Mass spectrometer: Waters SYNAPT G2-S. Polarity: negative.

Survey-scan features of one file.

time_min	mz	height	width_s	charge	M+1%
16.78	227.169	4.9e2	242	-	-
16.78	223.124	4.9e2	35	-	-
16.78	655.379	4.8e2	64	-	-
16.78	327.212	4.5e2	29	-	-
16.78	756.614	4.5e2	55	-	-
16.83	293.175	2.1e4	261	1	19
16.83	877.593	5.9e3	104	1	72
16.83	920.637	4.4e3	98	-	-
16.83	236.108	4.1e3	232	-	-
16.83	221.158	3.0e3	195	-	-
16.83	213.020	2.4e3	299	-	-
16.83	242.178	2.2e3	352	1	20
16.83	723.452	2.1e3	238	1	34
16.83	196.031	1.9e3	242	-	-
16.83	159.985	1.6e3	235	-	-
16.83	988.709	1.4e3	116	-	-
16.83	950.793	1.4e3	20	-	-
16.83	831.593	1.4e3	90	1	68
16.83	361.156	1.3e3	239	1	33
16.83	948.781	1.2e3	14	-	-
16.83	274.981	1.2e3	203	-	-
16.83	220.151	1.2e3	124	-	-
16.83	137.045	1.0e3	283	-	-
16.83	335.218	1.0e3	370	-	-
16.83	197.969	1.0e3	213	-	-
16.83	395.232	9.9e2	78	-	-
16.83	195.072	8.7e2	315	-	-
16.83	281.175	8.7e2	209	-	-
16.83	691.490	8.5e2	81	-	-
16.83	193.166	8.4e2	145	-	-
16.83	211.103	8.3e2	203	-	-
16.83	569.303	7.4e2	67	1	59
16.83	239.066	7.3e2	212	-	-
16.83	135.981	7.2e2	219	-	-
16.83	249.188	7.2e2	180	-	-
16.83	940.758	7.2e2	18	-	-
16.83	119.958	6.8e2	203	-	-
16.83	409.297	6.7e2	127	-	-
16.83	253.146	6.7e2	238	-	-
16.83	243.199	6.5e2	162	-	-
16.83	343.205	6.5e2	289	-	-
16.83	337.232	6.5e2	299	-	-
16.83	497.309	6.5e2	44	-	-
16.83	311.218	6.2e2	364	-	-
16.83	377.149	6.0e2	239	-	-
16.83	431.169	6.0e2	142	-	-
16.83	146.994	5.9e2	277	-	-
16.83	333.201	5.6e2	183	-	-
16.83	171.074	5.5e2	95	-	-
16.83	119.986	5.5e2	46	-	-
16.83	952.775	5.2e2	37	-	-
16.83	295.153	5.0e2	286	-	-
16.83	571.314	4.9e2	105	-	-
16.83	378.145	4.7e2	64	-	-
16.83	223.988	4.7e2	29	-	-
16.83	315.190	4.6e2	148	-	-
16.83	754.602	4.6e2	49	-	-
16.83	738.607	4.5e2	26	-	-
16.83	215.170	4.4e2	224	-	-
16.83	425.241	4.4e2	264	-	-
16.88	976.807	1.2e3	26	1	71
16.88	922.637	9.3e2	119	-	-
16.88	285.205	7.2e2	340	-	-
16.88	285.242	5.4e2	239	-	-
16.88	683.378	5.0e2	235	-	-
16.88	445.128	4.3e2	125	-	-
16.88	287.221	4.3e2	110	-	-
16.96	964.806	9.0e2	34	-	-
16.96	250.148	8.8e2	232	-	-
16.96	186.120	6.2e2	250	-	-
16.96	194.054	5.8e2	367	-	-
17.01	229.093	8.1e2	257	-	-
17.01	990.823	8.1e2	24	-	-
17.01	980.792	6.9e2	18	-	-
17.01	353.133	5.1e2	782	-	-
17.01	297.167	5.0e2	273	-	-
17.01	241.050	4.4e2	160	-	-
17.06	921.637	2.4e3	110	-	-
17.06	137.034	2.3e3	306	-	-
17.06	715.422	1.4e3	381	-	-
17.06	932.786	1.4e3	12	1	75
17.06	873.634	1.2e3	110	1	86
17.06	401.111	6.8e2	203	-	-
17.06	646.814	5.2e2	222	-	-
17.06	225.153	4.6e2	174	-	-
17.11	158.984	1.2e4	236	-	-
17.11	919.635	5.8e3	98	-	-
17.11	100.945	5.0e3	370	-	-
17.11	288.138	3.6e3	955	-	-
17.11	116.938	2.1e3	364	-	-
17.11	200.969	2.0e3	200	-	-
17.11	277.144	1.2e3	195	-	-
17.11	116.931	1.0e3	299	-	-
17.11	979.593	9.7e2	90	-	-
17.11	310.923	9.1e2	203	-	-
17.11	978.821	8.7e2	20	-	-
17.11	250.963	8.6e2	203	-	-
17.11	315.177	7.6e2	203	-	-
17.11	167.115	7.0e2	96	-	-
17.11	103.988	5.9e2	73	-	-
